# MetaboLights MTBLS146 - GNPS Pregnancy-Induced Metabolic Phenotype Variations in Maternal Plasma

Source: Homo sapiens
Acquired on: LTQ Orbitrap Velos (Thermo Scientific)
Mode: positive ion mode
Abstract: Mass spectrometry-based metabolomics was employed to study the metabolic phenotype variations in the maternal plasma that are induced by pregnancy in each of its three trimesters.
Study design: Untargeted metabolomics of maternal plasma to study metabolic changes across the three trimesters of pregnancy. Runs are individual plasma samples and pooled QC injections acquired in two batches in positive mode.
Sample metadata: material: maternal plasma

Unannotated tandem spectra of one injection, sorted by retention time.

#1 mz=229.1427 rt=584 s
111.083 (77), 129.102 (422), 141.171 (27), 147.051 (467), 157.103 (39), 173.222 (16), 181.114 (46), 183.108 (33), 185.097 (135), 186.132 (22), 187.091 (13), 193.197 (115), 197.116 (60), 199.086 (16), 201.127 (27), 211.182 (999)

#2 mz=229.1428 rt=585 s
83.119 (50), 99.128 (12), 101.138 (22), 111.089 (67), 117.135 (14), 129.102 (379), 141.110 (52), 147.086 (430), 157.105 (54), 159.188 (12), 169.122 (12), 173.120 (18), 181.146 (50), 183.021 (39), 185.072 (162), 186.088 (22), 193.114 (104), 197.065 (68), 199.098 (16), 201.083 (30), 211.102 (999), 212.125 (20), 215.142 (11)

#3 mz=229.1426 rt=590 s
83.106 (46), 101.117 (24), 111.089 (93), 129.104 (377), 145.131 (13), 147.070 (473), 157.079 (26), 163.115 (13), 169.122 (16), 171.156 (11), 173.017 (18), 181.181 (18), 182.975 (23), 185.046 (80), 186.142 (18), 187.213 (20), 193.105 (102), 197.021 (73), 198.988 (23), 201.056 (32), 211.119 (999)

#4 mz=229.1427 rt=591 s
111.107 (70), 129.102 (399), 141.173 (42), 147.051 (452), 157.149 (24), 159.129 (12), 181.161 (15), 183.156 (36), 185.025 (76), 186.143 (20), 193.125 (106), 197.072 (81), 199.035 (23), 200.176 (13), 201.162 (33), 211.146 (999), 212.169 (11)

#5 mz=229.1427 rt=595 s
71.085 (12), 83.090 (62), 101.125 (31), 129.102 (378), 141.061 (37), 147.093 (451), 154.965 (16), 157.138 (12), 159.189 (11), 173.107 (12), 181.113 (14), 183.068 (27), 184.117 (14), 185.090 (63), 186.060 (20), 187.106 (24), 193.117 (117), 197.019 (109), 199.069 (25), 201.067 (51), 202.059 (12), 211.139 (999), 212.193 (11)

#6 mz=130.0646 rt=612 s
70.044 (52), 74.055 (165), 84.086 (999), 86.010 (120), 87.022 (185), 97.118 (59), 98.103 (128), 99.040 (29), 101.115 (53), 103.134 (69), 112.057 (260), 113.097 (78)

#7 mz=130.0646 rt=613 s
55.086 (15), 56.050 (11), 57.065 (16), 74.060 (341), 77.105 (13), 84.058 (999), 85.109 (102), 86.111 (112), 87.041 (167), 88.094 (162), 89.060 (15), 97.082 (45), 98.084 (75), 99.103 (137), 103.130 (163), 112.126 (193)

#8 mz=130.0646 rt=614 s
81.095 (45), 86.116 (718), 87.096 (999), 88.089 (550), 95.102 (66), 98.075 (250), 103.125 (285), 112.085 (765), 113.119 (781), 113.936 (32)

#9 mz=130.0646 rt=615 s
74.108 (352), 84.111 (999), 87.044 (191), 98.126 (147), 100.095 (48), 101.009 (19)

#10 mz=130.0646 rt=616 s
58.081 (189), 85.053 (243), 87.071 (985), 89.010 (28), 99.057 (367), 101.045 (51), 102.111 (999), 103.118 (268), 110.013 (30), 113.086 (205), 115.069 (34), 121.039 (49)

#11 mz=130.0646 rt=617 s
75.089 (125), 86.084 (645), 88.111 (999), 89.127 (135), 97.066 (153), 99.127 (704), 101.121 (347), 103.126 (523), 115.149 (64), 116.119 (89), 118.073 (45), 121.113 (77)

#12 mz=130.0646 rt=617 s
56.080 (70), 58.089 (179), 59.062 (49), 62.046 (15), 72.095 (28), 81.972 (18), 83.060 (66), 85.021 (206), 86.017 (419), 87.090 (913), 88.976 (12), 95.883 (18), 98.114 (150), 99.990 (18), 101.119 (134), 102.118 (999), 103.104 (208), 110.113 (44), 112.134 (623), 113.125 (326), 114.868 (76), 116.042 (30), 117.134 (24)

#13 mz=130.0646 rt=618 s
56.056 (56), 72.088 (62), 73.083 (31), 75.089 (68), 82.068 (30), 85.069 (513), 86.122 (407), 87.033 (999), 88.124 (697), 92.977 (24), 99.135 (224), 100.079 (239), 103.128 (206), 113.059 (410), 113.970 (28)

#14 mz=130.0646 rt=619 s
68.885 (16), 74.070 (245), 84.057 (999), 86.022 (79), 87.000 (203), 88.068 (124), 97.086 (11), 98.120 (98), 99.109 (49), 100.038 (32), 101.040 (31), 103.087 (100), 112.098 (186), 113.106 (136), 116.089 (13), 120.965 (12)

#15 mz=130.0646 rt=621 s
56.068 (31), 60.054 (10), 72.082 (22), 73.986 (246), 84.093 (999), 85.081 (72), 86.020 (119), 87.123 (208), 98.075 (79), 99.116 (64), 101.056 (29), 102.127 (308), 112.077 (142), 113.074 (106)

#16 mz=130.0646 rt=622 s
68.030 (11), 69.006 (25), 84.087 (999), 85.993 (89), 87.015 (244), 95.080 (17), 98.085 (78), 100.065 (30), 101.113 (23), 102.084 (257), 103.101 (57), 112.041 (193), 116.129 (14)

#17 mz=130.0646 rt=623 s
72.103 (23), 74.080 (410), 87.008 (405), 89.061 (13), 95.097 (41), 99.113 (118), 100.134 (26), 101.134 (103), 102.119 (999), 110.125 (15), 116.127 (18), 121.127 (44)

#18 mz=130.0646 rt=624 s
84.085 (999), 86.015 (125), 87.026 (142), 88.095 (113), 91.117 (18), 99.135 (41), 100.104 (17), 103.043 (30), 112.142 (138), 113.089 (107)

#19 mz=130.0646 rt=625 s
58.086 (11), 74.045 (152), 84.089 (999), 85.017 (43), 86.029 (90), 87.019 (190), 88.095 (103), 97.971 (75), 101.138 (15), 103.110 (30), 113.153 (139)

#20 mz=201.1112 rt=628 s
107.147 (11), 111.077 (294), 119.147 (11), 129.029 (999), 131.069 (10), 141.088 (12), 143.053 (11), 145.025 (23), 147.055 (71), 153.052 (15), 154.995 (21), 157.106 (23), 159.081 (31), 165.106 (16), 169.109 (87), 171.088 (19), 172.110 (11), 173.107 (97), 174.104 (14), 183.061 (972), 184.092 (28)

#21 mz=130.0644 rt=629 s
84.068 (999), 86.074 (143), 87.105 (185), 97.121 (26), 99.090 (90), 100.079 (11), 112.153 (215), 113.065 (147), 115.107 (10)

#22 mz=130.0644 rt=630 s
55.016 (26), 56.018 (16), 70.079 (17), 82.906 (20), 84.056 (999), 85.039 (56), 86.110 (218), 86.949 (115), 88.988 (16), 98.097 (64), 101.133 (15), 103.117 (23), 112.029 (262)

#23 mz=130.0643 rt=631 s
56.049 (46), 57.031 (27), 69.001 (13), 70.072 (34), 71.104 (17), 84.058 (999), 85.086 (122), 85.965 (121), 87.041 (224), 89.093 (12), 98.104 (112), 101.137 (31), 103.130 (94), 112.139 (153), 113.132 (119)

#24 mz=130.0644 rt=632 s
72.065 (29), 74.058 (142), 84.102 (999), 85.059 (79), 86.081 (106), 87.093 (95), 105.100 (17)

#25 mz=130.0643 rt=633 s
58.084 (178), 70.087 (236), 71.093 (133), 82.091 (51), 85.085 (479), 86.087 (489), 87.037 (999), 98.074 (554), 99.084 (291), 103.117 (171), 107.110 (198), 112.122 (453), 116.057 (38)

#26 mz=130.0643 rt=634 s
56.917 (11), 84.096 (999), 86.060 (98), 87.028 (160), 88.117 (177), 91.129 (35), 97.111 (17), 99.069 (79), 101.098 (26), 112.131 (155), 113.132 (146), 121.129 (21)

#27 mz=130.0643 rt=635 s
84.089 (999), 86.036 (198), 87.000 (215), 97.120 (23), 98.076 (138), 99.099 (82), 112.096 (171), 113.100 (275)

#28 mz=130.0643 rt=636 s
58.088 (44), 72.104 (15), 84.057 (999), 85.065 (44), 86.044 (68), 87.046 (162), 98.126 (67), 100.948 (23), 102.122 (282), 103.086 (28)

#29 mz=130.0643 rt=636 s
54.076 (36), 59.978 (110), 86.117 (706), 87.120 (999), 88.875 (25), 91.128 (69), 97.000 (26), 98.037 (590), 99.111 (240), 100.105 (105), 103.125 (136), 109.088 (49), 110.074 (25), 111.149 (136), 117.107 (49)

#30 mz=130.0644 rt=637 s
70.102 (33), 71.086 (12), 75.097 (14), 84.089 (999), 85.050 (57), 86.022 (139), 87.073 (256), 91.077 (18), 98.137 (71), 99.132 (63), 100.135 (30), 103.006 (22), 112.083 (184)

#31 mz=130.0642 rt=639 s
83.051 (13), 84.072 (999), 86.043 (205), 87.057 (251), 95.134 (24), 99.047 (46), 100.099 (24), 101.091 (20), 102.134 (453), 110.030 (10), 112.146 (121)

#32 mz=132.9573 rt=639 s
87.089 (100), 88.089 (107), 89.004 (879), 90.074 (30), 99.942 (11), 101.014 (798), 103.087 (15), 105.130 (999), 119.131 (23)

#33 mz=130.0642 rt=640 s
70.102 (34), 84.061 (999), 85.103 (105), 86.021 (110), 86.963 (224), 88.045 (104), 91.129 (19), 93.010 (11), 99.119 (63), 102.066 (284), 103.076 (23), 112.024 (108)

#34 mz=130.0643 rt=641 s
72.093 (15), 74.051 (82), 84.074 (999), 85.064 (85), 86.990 (289), 88.087 (114), 95.095 (14), 97.022 (17), 98.056 (75), 99.126 (104), 99.960 (11), 101.034 (21), 102.090 (445), 112.088 (181), 113.127 (172)

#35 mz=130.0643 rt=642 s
57.053 (22), 70.098 (26), 72.077 (19), 75.073 (11), 84.079 (999), 86.056 (114), 87.055 (259), 88.045 (234), 97.087 (32), 98.096 (153), 99.100 (34), 99.991 (12), 101.134 (49), 102.083 (416), 113.127 (125), 127.103 (20)

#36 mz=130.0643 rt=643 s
56.088 (12), 74.023 (107), 84.082 (999), 85.107 (91), 86.048 (122), 86.985 (269), 100.095 (28), 101.099 (44), 102.095 (322), 113.149 (135), 114.079 (18)

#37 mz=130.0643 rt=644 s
71.104 (11), 84.085 (999), 85.105 (116), 86.120 (125), 87.030 (342), 91.117 (49), 94.053 (13), 97.058 (19), 99.059 (84), 101.119 (53), 102.129 (362), 103.072 (28)

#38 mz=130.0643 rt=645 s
57.071 (12), 71.034 (20), 74.091 (105), 84.084 (999), 86.044 (91), 87.080 (370), 93.997 (20), 99.119 (71), 100.115 (25), 101.133 (40), 102.123 (487), 103.072 (35), 109.098 (33), 112.073 (207), 117.047 (20)

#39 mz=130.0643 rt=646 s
69.099 (42), 86.032 (367), 87.112 (999), 88.125 (501), 97.099 (11), 99.080 (333), 100.110 (106), 101.082 (160), 110.044 (18), 111.151 (52), 115.093 (58), 116.084 (29), 126.048 (12), 127.066 (14)

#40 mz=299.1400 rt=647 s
183.121 (10), 196.221 (16), 197.098 (18), 198.121 (62), 210.134 (23), 211.165 (49), 212.143 (43), 223.205 (12), 225.138 (36), 226.133 (80), 227.215 (34), 229.275 (12), 236.207 (16), 238.189 (74), 239.163 (138), 240.158 (161), 241.127 (17), 252.261 (18), 253.194 (51), 254.203 (179), 255.213 (108), 256.203 (61), 257.204 (136), 258.229 (12), 264.221 (15), 266.222 (15), 267.166 (29), 269.173 (31), 271.233 (999), 272.226 (59), 280.259 (16), 281.220 (102), 282.190 (164), 283.206 (23), 284.174 (264), 285.146 (18)
